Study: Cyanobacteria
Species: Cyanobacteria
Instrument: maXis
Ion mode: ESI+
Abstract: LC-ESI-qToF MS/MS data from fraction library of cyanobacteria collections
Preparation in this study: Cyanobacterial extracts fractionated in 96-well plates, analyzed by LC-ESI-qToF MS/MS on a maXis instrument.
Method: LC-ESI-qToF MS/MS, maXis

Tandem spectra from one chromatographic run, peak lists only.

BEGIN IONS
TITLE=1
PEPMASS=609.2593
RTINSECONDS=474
592.2685 382
591.2494 529
578.2509 297
563.2576 282
560.2374 386
559.2300 999
551.2639 305
550.2546 351
549.2510 556
531.2376 475
503.2453 351
500.2211 247
495.2571 247
487.2286 255
485.2462 309
479.2351 313
476.2067 397
447.1773 351
END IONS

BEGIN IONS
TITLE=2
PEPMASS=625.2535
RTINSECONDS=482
623.2547 581
566.2438 723
565.2359 440
538.2580 999
537.2542 522
523.2285 447
503.2488 619
493.2495 470
477.2669 440
466.2255 514
465.2447 701
464.1803 417
452.2234 581
451.1990 425
436.3338 410
425.9856 462
393.2076 417
288.9214 477
END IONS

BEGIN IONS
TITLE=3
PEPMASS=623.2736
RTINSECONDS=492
606.2806 348
605.2751 613
578.2478 402
577.2496 286
561.2395 281
560.2386 346
559.2306 999
551.2639 602
550.2600 621
549.2502 316
535.2440 270
532.2436 297
531.2383 564
515.2408 429
504.2475 292
503.2412 462
489.2183 351
485.2281 586
END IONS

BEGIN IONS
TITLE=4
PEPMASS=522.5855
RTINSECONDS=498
519.4647 944
499.5086 944
496.8255 740
493.2076 740
490.7707 833
489.3168 814
480.4856 907
478.9991 740
476.8279 796
466.3425 759
422.3661 814
414.2695 796
384.8462 796
292.0309 870
266.2858 814
235.1364 759
222.2316 722
112.8944 999
END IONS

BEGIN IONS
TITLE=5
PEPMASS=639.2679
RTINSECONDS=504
637.2608 453
635.8983 388
632.3298 388
610.8395 410
601.7487 403
566.2557 474
565.2479 489
562.8989 395
544.7866 417
538.2599 999
521.2518 417
493.2607 453
466.2310 403
465.2303 561
398.2757 424
362.9580 381
340.2242 381
263.1351 410
END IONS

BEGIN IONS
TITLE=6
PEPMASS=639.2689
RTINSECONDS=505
637.3022 550
611.2580 294
581.2404 361
566.2488 252
547.2314 302
539.2584 470
538.2572 999
537.2541 382
536.3832 264
523.2901 365
521.2581 466
504.2455 479
503.2411 319
494.2579 243
493.2564 323
465.2238 336
453.2250 311
337.0219 298
END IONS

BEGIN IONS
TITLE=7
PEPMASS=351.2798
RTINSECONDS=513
348.3094 448
331.2148 476
316.0382 551
311.3042 635
307.3556 457
293.2852 999
290.7366 495
264.7325 514
251.1704 429
237.1367 476
235.1243 439
234.9168 429
210.0545 467
170.0061 448
149.1344 429
141.1643 523
111.0831 467
107.9733 523
END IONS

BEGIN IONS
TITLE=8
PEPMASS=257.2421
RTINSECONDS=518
255.1605 771
240.2639 685
237.1489 628
236.0529 699
234.9442 713
219.2108 999
207.1625 657
186.9222 742
185.1550 657
159.1336 671
153.1194 742
135.0577 742
117.0922 657
115.0703 614
111.0768 756
103.0774 856
100.9981 742
97.1015 614
END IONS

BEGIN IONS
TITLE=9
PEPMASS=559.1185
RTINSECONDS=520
557.5407 846
556.5192 495
555.5842 444
545.5030 393
539.5344 897
538.5237 999
536.5163 419
489.1580 487
429.9711 376
424.8934 384
322.9358 410
302.2157 444
301.1239 504
288.9248 939
285.9777 384
284.2939 444
281.1348 384
136.0703 470
END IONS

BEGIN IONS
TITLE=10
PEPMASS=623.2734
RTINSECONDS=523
621.3737 521
606.2905 999
605.2723 990
559.2265 871
551.2573 785
550.2521 572
533.2563 572
531.2374 709
528.6715 555
515.2481 478
503.2540 700
489.2218 495
476.2269 555
472.9202 470
418.8802 529
363.2955 683
253.1647 444
235.1304 999
END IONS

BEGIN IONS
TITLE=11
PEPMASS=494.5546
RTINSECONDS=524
492.4359 476
478.3065 446
459.2946 563
458.8297 495
435.7975 592
435.7310 446
398.0729 495
381.1185 514
380.3030 495
369.1953 476
292.1941 543
288.9173 669
270.8914 456
242.2794 572
226.9554 999
224.8412 563
161.1303 466
158.9623 825
END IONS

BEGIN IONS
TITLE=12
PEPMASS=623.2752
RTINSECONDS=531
596.2518 134
553.2736 89
552.2642 131
551.2591 372
550.2577 999
549.2402 106
536.2391 237
533.2593 159
522.2521 97
521.2231 196
492.2558 88
486.8890 150
478.2304 93
477.2284 306
464.2082 127
463.2093 108
450.2429 167
435.2133 120
END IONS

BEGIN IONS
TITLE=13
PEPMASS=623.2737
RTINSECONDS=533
595.2514 214
552.2686 252
551.2598 422
550.2557 999
537.2424 184
536.2394 310
535.2351 143
534.2569 141
521.2147 252
486.8804 195
478.2293 156
477.2251 364
463.2254 347
451.2487 158
450.2358 186
435.2241 208
407.2323 133
226.9515 192
END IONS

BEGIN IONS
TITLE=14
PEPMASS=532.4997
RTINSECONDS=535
530.3797 500
507.2703 999
463.2787 428
448.2072 350
447.2132 726
446.8903 331
436.2504 655
435.2549 675
433.1975 824
420.2295 298
418.2285 337
413.9657 298
311.2724 376
308.1725 292
267.0853 376
184.8869 305
158.9649 344
123.0392 311
END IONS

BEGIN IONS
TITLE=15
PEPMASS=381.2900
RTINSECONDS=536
379.7873 728
379.1902 671
378.7834 771
362.2645 685
354.8665 685
345.8659 642
342.2296 671
336.1996 628
331.2149 999
328.7635 928
321.3465 771
319.7679 771
271.2488 899
255.1638 928
254.1665 771
244.8859 642
137.9669 714
90.0262 614
END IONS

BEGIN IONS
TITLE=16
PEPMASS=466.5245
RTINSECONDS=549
464.8773 619
464.1610 619
435.7805 591
430.8957 605
430.2762 690
426.8975 577
412.2580 577
408.8584 563
397.3640 577
386.2408 605
378.3025 619
330.9136 802
293.9963 647
279.2489 999
264.9231 605
262.9199 704
226.9529 633
163.0585 619
END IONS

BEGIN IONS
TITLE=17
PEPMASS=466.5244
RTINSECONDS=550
464.7267 634
464.3105 621
448.2830 607
420.3305 634
414.7952 607
405.8131 688
401.2074 715
393.9055 634
377.1184 729
371.3776 688
355.7395 621
336.7534 648
330.9075 688
293.9414 594
290.7052 729
270.3130 999
221.1908 688
67.8807 891
END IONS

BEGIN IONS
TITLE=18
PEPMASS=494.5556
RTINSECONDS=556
492.5514 207
492.4051 488
444.2359 216
435.3362 216
431.2388 249
417.7969 203
405.2325 226
362.9163 203
323.1861 221
288.9207 999
280.8978 258
270.3158 290
246.1267 203
242.2834 207
226.9478 773
191.1443 235
144.0498 290
55.9217 267
END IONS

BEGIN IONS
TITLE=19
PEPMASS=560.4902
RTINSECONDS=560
560.4984 999
558.5445 42
558.4915 87
558.4492 40
545.4828 38
534.3158 38
473.8158 41
460.2117 40
456.2749 49
444.8809 38
393.6651 39
371.1633 39
348.1417 43
333.3512 52
292.9223 38
288.9218 62
189.1353 39
158.9622 42
END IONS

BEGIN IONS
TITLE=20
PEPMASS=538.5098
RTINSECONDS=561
536.6171 134
522.5059 71
521.5740 50
521.5106 278
520.5086 672
502.4945 92
490.4877 50
423.9213 55
395.3535 49
313.2827 52
282.2786 134
266.2887 96
265.2706 183
264.2675 999
237.2405 49
208.2378 49
158.9647 68
132.9861 51
END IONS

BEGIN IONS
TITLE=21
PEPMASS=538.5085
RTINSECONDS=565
536.6093 38
522.5136 115
521.5095 423
520.5073 999
503.5047 60
502.4935 131
490.5016 33
292.2963 65
283.2827 46
282.2770 154
265.2695 97
264.2670 840
256.2668 30
252.2684 45
208.2092 32
END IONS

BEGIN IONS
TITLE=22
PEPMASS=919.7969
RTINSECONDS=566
886.2604 156
868.6679 140
845.6862 150
839.7409 160
795.5979 144
790.0035 198
725.5875 144
679.0200 144
606.8069 140
561.5040 479
560.4973 999
485.5023 195
478.9202 140
476.4407 147
388.8544 153
386.2371 144
385.2364 144
382.3043 188
END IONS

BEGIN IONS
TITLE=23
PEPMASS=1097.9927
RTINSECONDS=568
1053.7625 88
1049.6703 100
1032.5623 104
932.7203 90
844.6503 88
821.7226 87
700.7559 85
565.3090 92
562.5036 165
561.5023 427
560.8704 106
560.6432 92
560.5001 999
520.4838 100
414.8810 90
406.2147 94
158.9622 85
133.1629 92
END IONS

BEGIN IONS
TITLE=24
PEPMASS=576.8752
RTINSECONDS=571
575.3748 805
575.1119 522
574.9277 522
574.3790 443
573.9139 454
573.4683 511
573.4254 533
554.4728 545
551.3746 420
533.6801 454
512.8069 420
442.8580 511
432.3639 556
317.8023 670
251.0787 420
240.9861 420
226.9566 999
158.9673 545
END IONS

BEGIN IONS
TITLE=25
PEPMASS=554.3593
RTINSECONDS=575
551.8878 999
551.3800 520
544.3688 429
543.8856 396
543.3810 421
536.5538 537
531.8340 405
525.3819 479
520.3121 471
486.8678 429
420.8828 462
418.8681 644
352.9382 520
265.0110 413
253.8746 413
236.9039 438
223.1465 429
215.0657 405
END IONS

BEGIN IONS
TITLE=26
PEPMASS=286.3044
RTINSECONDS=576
284.3395 504
284.2962 999
284.1767 347
284.1006 355
283.1476 446
268.2968 363
243.9741 347
243.8797 397
239.9864 347
234.8710 462
220.9406 619
191.2382 339
182.9705 355
143.9616 471
138.0487 421
121.0232 339
118.9694 397
113.0658 413
END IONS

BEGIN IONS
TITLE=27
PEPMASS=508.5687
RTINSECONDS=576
506.6065 719
505.8587 701
505.3351 649
416.2083 649
412.4730 613
410.4664 666
395.1955 649
382.8498 999
380.7575 666
370.8802 666
354.3979 754
308.8858 666
306.8988 613
226.9563 736
180.1306 771
163.1477 649
110.1015 649
90.9786 982
END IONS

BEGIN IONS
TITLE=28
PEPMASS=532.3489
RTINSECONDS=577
530.4826 428
530.3729 999
529.9033 530
529.8483 490
529.3864 428
529.1293 479
521.7067 398
521.3538 459
498.8995 551
474.7399 439
425.2660 510
424.7666 520
417.8178 530
402.2936 581
232.1247 490
214.9548 500
200.9561 500
128.9525 398
END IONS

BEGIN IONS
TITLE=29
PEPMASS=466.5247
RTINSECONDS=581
460.1608 735
452.8678 867
444.1679 811
403.7397 886
397.2354 679
387.2119 867
372.0691 697
370.1137 735
329.2497 773
313.8656 679
274.2133 716
259.9194 999
242.2862 584
200.0260 886
157.0859 829
END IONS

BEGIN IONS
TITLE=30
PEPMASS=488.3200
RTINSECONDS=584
485.2960 573
485.0768 632
484.4764 632
477.3359 588
466.2473 866
441.9723 558
418.8877 999
418.6922 690
403.9594 690
367.8577 646
352.8104 764
351.7010 588
329.9332 690
329.1889 866
289.9087 661
288.9244 837
272.9456 661
226.9503 734
END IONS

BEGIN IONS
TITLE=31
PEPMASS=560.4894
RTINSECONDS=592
558.4760 849
519.4901 745
501.8553 656
490.9776 715
463.3899 686
445.3779 775
352.8518 701
330.2842 999
288.9193 849
282.2973 849
264.2724 730
263.1284 611
250.2531 626
216.9170 760
203.1343 790
169.9903 641
135.0530 701
120.0812 701
END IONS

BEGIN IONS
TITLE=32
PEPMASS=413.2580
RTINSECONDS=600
413.2639 999
411.4726 143
411.2982 33
410.6994 36
410.4744 158
400.7573 36
394.3641 34
374.2639 40
315.0864 31
301.1332 109
288.9062 32
283.1336 41
245.2217 35
209.1319 33
134.9672 35
128.1196 44
111.1374 35
109.0990 123
END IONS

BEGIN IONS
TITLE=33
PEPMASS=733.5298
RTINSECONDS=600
733.5374 999
731.6083 121
561.5149 107
492.5482 101
453.3501 92
430.9062 171
413.2606 90
362.9648 95
362.9349 90
306.1766 97
278.2851 97
263.1207 88
256.8924 95
242.9208 88
226.9519 471
212.0461 88
158.9652 90
106.9497 158
END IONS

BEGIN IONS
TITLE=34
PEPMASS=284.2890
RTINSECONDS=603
268.3027 262
267.3096 237
266.2827 999
265.2214 247
259.0025 223
252.9808 198
251.1291 317
230.8647 198
217.8854 198
216.1292 208
210.8164 257
201.2184 193
200.1948 242
196.9778 193
168.1709 247
99.8929 193
96.0632 223
91.0525 198
END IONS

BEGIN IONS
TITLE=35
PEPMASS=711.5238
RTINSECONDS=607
709.5483 408
674.9246 339
673.0179 283
637.8265 314
613.7946 302
602.8087 308
578.5273 333
475.2820 289
438.2026 339
409.2254 308
378.9034 270
279.2094 270
271.1700 289
268.9818 276
226.9477 999
205.0509 320
203.0551 283
174.9408 327
END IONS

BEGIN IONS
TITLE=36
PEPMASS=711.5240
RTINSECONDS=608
708.9258 490
645.4852 539
498.8994 510
467.5339 460
456.8540 510
442.9107 490
442.8562 784
408.9597 451
394.3136 451
388.8470 519
384.2764 460
336.9187 598
300.2406 460
289.9294 510
251.1073 480
226.9523 999
199.0224 568
158.9621 539
END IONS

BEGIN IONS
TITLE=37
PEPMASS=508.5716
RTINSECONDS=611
506.4675 752
472.7643 548
472.2538 408
447.7534 441
439.8123 634
436.0637 612
412.3112 441
392.8999 441
372.8221 462
306.8901 398
288.9136 398
244.2943 569
227.2562 451
226.9512 999
221.9765 580
213.7949 408
197.0813 516
184.8924 462
END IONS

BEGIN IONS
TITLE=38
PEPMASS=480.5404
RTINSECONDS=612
480.5468 999
478.5331 81
477.4931 74
462.5123 85
445.2720 65
437.3031 100
411.3862 63
344.2833 74
341.7472 69
296.3391 80
263.8749 69
195.1220 81
184.8948 98
164.9193 74
154.0154 85
140.8195 103
END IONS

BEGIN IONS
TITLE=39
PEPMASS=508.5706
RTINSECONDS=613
506.3418 656
488.7746 557
474.3271 571
469.2863 571
435.2280 571
424.4500 628
395.8003 656
382.8296 713
306.8933 985
280.1409 614
257.2591 557
256.3000 599
250.0955 585
227.8924 685
226.9439 999
226.1501 642
200.8627 699
159.9625 571
END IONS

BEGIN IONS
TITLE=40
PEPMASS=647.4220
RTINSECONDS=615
645.5437 252
633.3500 292
578.2856 999
577.2795 400
564.2737 519
563.2596 232
561.2589 237
536.2161 232
518.7413 223
517.5362 228
510.8432 218
477.2242 321
403.1675 262
362.9249 223
320.8679 272
189.1161 277
184.8947 232
159.9927 228
END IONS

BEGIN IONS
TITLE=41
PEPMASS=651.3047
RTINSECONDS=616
649.4440 565
648.4376 308
629.4650 360
580.2842 354
579.2945 354
578.2815 999
563.2785 382
553.4098 303
514.8419 428
477.2317 371
463.2139 531
435.2301 308
430.9138 468
379.9169 348
266.2792 325
226.9516 628
131.9120 365
125.1366 308
END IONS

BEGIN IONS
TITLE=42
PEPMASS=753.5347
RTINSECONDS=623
751.6534 335
751.5394 565
750.5134 355
712.3755 381
711.3821 999
710.3928 749
709.3865 723
682.8220 315
656.9939 309
597.4157 322
566.9336 355
526.0339 375
471.2722 315
447.8992 309
410.1556 348
362.9274 394
226.9495 729
224.0719 322
END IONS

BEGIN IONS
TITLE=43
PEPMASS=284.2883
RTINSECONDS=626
282.2775 660
268.2968 678
266.2725 732
265.2573 749
261.8903 642
259.7271 696
249.1682 999
248.1702 928
245.9397 714
240.9030 678
226.9593 928
214.9956 624
212.8531 696
189.1603 714
187.0829 785
135.0485 642
123.1563 999
97.1039 839
END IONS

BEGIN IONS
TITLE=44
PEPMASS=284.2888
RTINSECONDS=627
266.2857 442
265.2506 589
265.1826 515
261.8979 631
247.2459 578
238.8864 494
229.2347 526
218.9268 431
214.2199 526
202.0494 610
199.9162 547
196.0655 473
163.1476 442
156.8864 536
155.9753 463
154.0721 515
115.9623 578
111.1166 999
END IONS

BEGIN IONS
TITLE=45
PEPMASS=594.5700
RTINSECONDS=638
592.4929 108
578.5726 162
577.5675 131
576.5696 597
576.4999 126
559.5773 101
558.5570 119
456.8426 119
388.8470 152
312.3236 106
264.2697 94
255.2496 147
254.2502 114
252.8755 144
237.2376 151
236.2357 999
226.9539 197
184.8920 215
END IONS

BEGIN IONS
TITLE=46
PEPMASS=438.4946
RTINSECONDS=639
436.3417 645
406.4116 999
395.7533 861
382.8885 814
373.1718 661
371.1560 645
370.2057 645
364.0507 814
363.9519 645
357.7364 922
343.0803 861
336.1992 615
322.8643 769
322.8071 676
294.1127 738
285.8734 615
242.2915 630
195.0997 861
END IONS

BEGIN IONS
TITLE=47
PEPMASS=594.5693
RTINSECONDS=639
592.5243 109
578.5768 178
577.5721 305
576.5670 999
559.5618 133
558.5659 128
546.5629 101
456.8376 136
362.9210 100
320.8659 112
254.2525 156
237.2406 274
236.2367 686
225.2503 82
224.2336 175
158.9624 165
120.9902 80
105.0707 80
END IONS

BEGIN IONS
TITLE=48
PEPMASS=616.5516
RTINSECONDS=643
614.5704 999
597.5560 396
597.2841 190
596.5569 550
545.5573 202
343.3419 251
302.7977 202
301.2101 247
291.1843 243
273.2549 239
272.2556 336
254.2477 380
240.2204 190
236.2269 198
226.9497 275
224.2446 186
174.9406 226
128.0454 206
END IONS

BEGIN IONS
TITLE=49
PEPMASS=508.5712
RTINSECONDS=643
506.5828 960
505.0928 605
495.3842 552
490.5382 578
465.2681 513
405.8618 513
380.9901 722
346.7876 486
310.3107 486
304.8619 605
298.9105 500
270.3138 999
257.3011 500
256.2899 526
240.9057 539
226.9543 526
200.8599 605
141.1667 618
END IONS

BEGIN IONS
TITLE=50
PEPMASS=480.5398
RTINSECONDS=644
480.5459 999
478.2361 126
477.2708 97
445.3303 72
439.5071 118
358.1805 76
343.3714 72
315.7865 78
315.0760 103
312.3405 74
285.3047 72
284.8175 76
257.2660 76
256.2604 132
243.9427 86
241.0942 82
228.9724 78
135.0552 72
END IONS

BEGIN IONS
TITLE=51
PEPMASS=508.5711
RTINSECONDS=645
508.5782 999
506.5630 61
505.4367 51
505.4009 51
491.7931 49
478.5407 45
464.1778 49
441.2971 53
372.1567 48
347.7887 53
333.1873 50
307.0060 45
306.9223 46
257.2721 50
256.2991 52
240.9116 50
226.9500 141
158.9660 44
END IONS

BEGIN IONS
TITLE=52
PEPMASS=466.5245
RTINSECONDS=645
466.5305 999
464.5266 52
464.2550 81
463.2332 57
422.9708 52
400.8068 63
394.3996 73
349.7773 55
333.0275 57
262.8762 67
242.2771 61
227.9824 84
226.9528 145
218.8822 57
183.8380 61
165.1260 54
158.9644 90
157.0432 55
END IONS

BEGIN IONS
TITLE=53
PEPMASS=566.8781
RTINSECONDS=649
564.6225 78
564.3053 75
498.8981 119
432.9427 110
430.9105 425
364.9300 113
363.9308 135
362.9246 999
349.2488 111
345.1878 80
297.9920 76
294.9404 286
287.0754 75
256.2610 76
227.9568 124
226.9495 853
158.9616 146
135.0481 78
END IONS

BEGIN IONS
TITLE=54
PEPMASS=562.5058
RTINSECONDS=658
560.4980 543
560.4534 258
560.3867 365
559.5547 268
559.5458 238
559.3806 409
525.9615 158
459.5254 151
433.2133 164
430.9154 520
362.9259 999
358.1434 204
352.8859 158
294.9333 580
284.2897 147
226.9523 945
158.9595 453
94.0665 164
END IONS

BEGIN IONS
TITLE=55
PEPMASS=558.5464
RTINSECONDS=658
556.7349 980
556.5735 679
555.8477 943
555.3738 773
555.3409 735
550.5859 697
505.8633 679
438.3279 679
409.8015 735
389.3105 980
240.2702 735
220.9252 848
216.9189 754
200.9506 943
158.9614 961
153.1300 999
142.9390 999
98.9801 810
END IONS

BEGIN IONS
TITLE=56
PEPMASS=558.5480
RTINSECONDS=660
558.5485 659
556.3638 999
555.8569 511
533.2762 647
491.2031 465
488.8723 454
472.4184 500
456.3098 454
437.2450 443
422.8964 590
353.9185 443
321.2894 500
276.9427 511
263.1125 454
256.9632 465
226.9534 477
216.9290 488
166.0844 590
END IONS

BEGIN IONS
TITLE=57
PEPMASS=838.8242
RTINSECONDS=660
836.6179 121
770.8454 247
702.8661 311
702.5726 109
634.8742 266
633.9908 109
608.8964 113
566.8870 535
498.8972 219
430.9113 275
414.7223 109
363.9929 117
362.9263 362
313.2834 134
294.9333 200
273.1426 136
226.9509 999
158.9654 253
END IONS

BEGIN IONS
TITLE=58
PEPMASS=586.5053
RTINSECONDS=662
584.5637 999
584.4716 970
584.3790 452
583.8911 641
583.4711 462
582.3958 480
567.5676 490
566.6356 452
566.5440 895
549.3335 565
447.0452 509
430.9016 547
381.3123 500
272.2587 500
254.2765 480
226.9525 726
189.1270 471
146.1257 500
END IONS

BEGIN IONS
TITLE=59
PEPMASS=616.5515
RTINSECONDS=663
614.8790 145
614.5517 999
614.3802 103
614.2776 87
613.5494 181
612.9218 99
585.3738 87
581.5613 89
562.5162 143
549.5024 105
536.5211 87
534.3197 91
380.9088 95
378.8296 103
322.8715 89
315.2989 115
226.9491 211
121.0997 97
END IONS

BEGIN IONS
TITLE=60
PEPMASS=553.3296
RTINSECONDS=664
553.3279 60
551.6176 65
550.6291 149
538.5976 58
515.2780 85
499.2903 177
498.2836 479
497.2778 999
442.2226 68
441.2178 101
420.8784 64
416.1715 73
352.9025 67
286.2707 61
268.9654 60
264.2660 104
173.1552 63
61.0112 78
END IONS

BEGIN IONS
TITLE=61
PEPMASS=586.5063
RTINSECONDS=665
584.8857 661
584.5629 999
584.4738 752
584.3636 752
570.5127 545
567.5571 545
543.3287 623
538.4315 545
502.6763 532
484.8188 752
406.9777 532
386.8596 571
365.0236 571
319.3052 649
315.0516 532
294.9359 545
264.2694 623
186.9222 571
END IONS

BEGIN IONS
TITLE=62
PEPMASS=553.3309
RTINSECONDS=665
551.8191 50
551.6310 56
550.6255 144
534.5572 74
534.5244 118
499.2810 153
498.2812 376
497.2778 999
492.1208 44
442.2072 51
441.2192 109
352.8221 43
336.9260 42
282.3142 70
278.2858 41
259.1116 42
254.2964 41
226.9548 47
END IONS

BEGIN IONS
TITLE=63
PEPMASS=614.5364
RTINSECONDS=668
612.6407 807
612.4467 754
611.9585 841
611.9217 807
611.4297 736
578.5460 841
577.8856 771
518.0078 684
514.4443 824
479.3560 859
474.9476 841
339.0077 771
271.2026 999
270.9634 736
254.2518 719
252.8764 789
236.2332 999
200.9531 929
END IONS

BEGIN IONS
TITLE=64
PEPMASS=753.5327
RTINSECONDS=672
750.5234 361
749.5032 240
739.6135 263
738.6102 357
712.3815 518
711.3677 696
710.3883 528
709.3734 999
685.4509 200
617.5687 266
616.5526 452
615.5507 226
498.2965 200
497.3073 551
430.9136 474
428.1601 219
362.9182 273
226.9484 682
END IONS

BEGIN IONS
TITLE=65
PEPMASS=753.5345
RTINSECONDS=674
753.5435 999
751.5232 72
750.9808 58
712.3850 57
711.3741 137
710.3860 106
709.3881 144
618.5331 62
499.3058 74
498.3123 164
497.3079 201
469.2780 64
410.9048 54
395.2418 57
313.2691 119
249.1172 61
226.9517 140
158.9545 61
END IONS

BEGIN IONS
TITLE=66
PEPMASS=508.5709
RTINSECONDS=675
506.5681 999
505.4550 714
505.3277 493
505.2984 649
491.5022 532
475.8194 610
464.5079 467
439.1732 532
426.9509 493
319.1767 480
302.2229 467
301.1754 610
299.1926 545
284.3306 467
256.3032 623
256.2645 506
226.9559 623
204.8995 506
END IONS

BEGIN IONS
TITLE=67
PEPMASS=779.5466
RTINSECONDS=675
776.7632 421
524.3216 487
523.6122 495
523.3178 545
508.5741 561
498.3120 891
497.3067 636
494.5884 437
465.3452 413
341.2833 512
339.2933 421
301.1754 454
273.2383 396
265.2483 388
252.8775 413
242.9271 388
227.9555 396
226.9490 999
END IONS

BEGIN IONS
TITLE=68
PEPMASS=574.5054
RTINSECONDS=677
572.5457 999
572.4442 861
571.3495 947
570.8453 827
570.6171 654
531.5261 827
508.9563 672
494.5255 620
430.9168 672
372.9488 672
371.1636 775
330.8854 792
301.0342 603
291.1913 775
237.2438 706
236.2271 672
230.9283 913
200.9475 844
END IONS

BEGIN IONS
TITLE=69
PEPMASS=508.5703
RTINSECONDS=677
505.8136 524
505.3527 853
469.3240 938
439.1265 414
394.3845 487
340.9933 512
295.8047 475
284.3309 548
270.3086 487
260.8958 475
256.2966 597
254.2741 463
232.9866 439
229.7925 500
226.9522 999
169.9229 512
158.9674 621
155.1784 524
END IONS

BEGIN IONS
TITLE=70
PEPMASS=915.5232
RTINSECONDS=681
912.5836 69
911.6118 52
911.5645 59
781.5680 171
780.5668 441
779.5645 999
698.5034 46
540.8773 50
524.8251 76
523.3361 83
497.3130 47
466.9100 46
462.2939 46
439.5034 52
362.9228 70
321.1287 48
147.0924 48
87.9235 51
END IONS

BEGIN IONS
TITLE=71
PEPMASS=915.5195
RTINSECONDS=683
913.5873 125
911.5869 73
781.5806 299
780.5693 645
779.6620 79
779.5649 999
779.4841 73
566.8638 84
523.6074 73
523.3255 111
522.6534 76
497.3111 122
481.1498 76
439.4958 73
438.4981 74
362.9188 74
193.0123 82
158.9652 71
END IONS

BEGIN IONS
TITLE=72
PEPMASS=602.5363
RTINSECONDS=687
600.6111 373
600.5392 851
600.4725 450
599.3659 521
592.4619 485
588.5815 366
575.5080 317
493.0504 331
488.4341 345
460.3550 415
430.9137 500
419.6928 352
362.9276 549
294.9358 359
264.9277 317
235.1343 317
226.9538 999
189.1610 310
END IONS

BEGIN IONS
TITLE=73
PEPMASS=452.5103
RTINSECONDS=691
450.3719 711
449.3470 711
391.2284 745
362.9650 880
352.3469 864
346.1910 728
322.1241 778
315.1819 864
313.1499 830
300.3336 796
261.0210 745
259.0348 830
226.9564 999
200.2398 778
190.9819 796
166.0866 813
162.9746 694
150.9333 762
END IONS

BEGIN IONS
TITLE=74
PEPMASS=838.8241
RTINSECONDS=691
835.7347 125
835.6295 99
770.8696 138
702.8633 380
635.8871 134
634.8683 315
566.8889 195
546.3291 93
498.8932 117
430.9137 325
362.9255 189
294.9401 197
291.2012 99
263.1153 99
227.9540 99
226.9513 999
200.9586 88
158.9630 183
END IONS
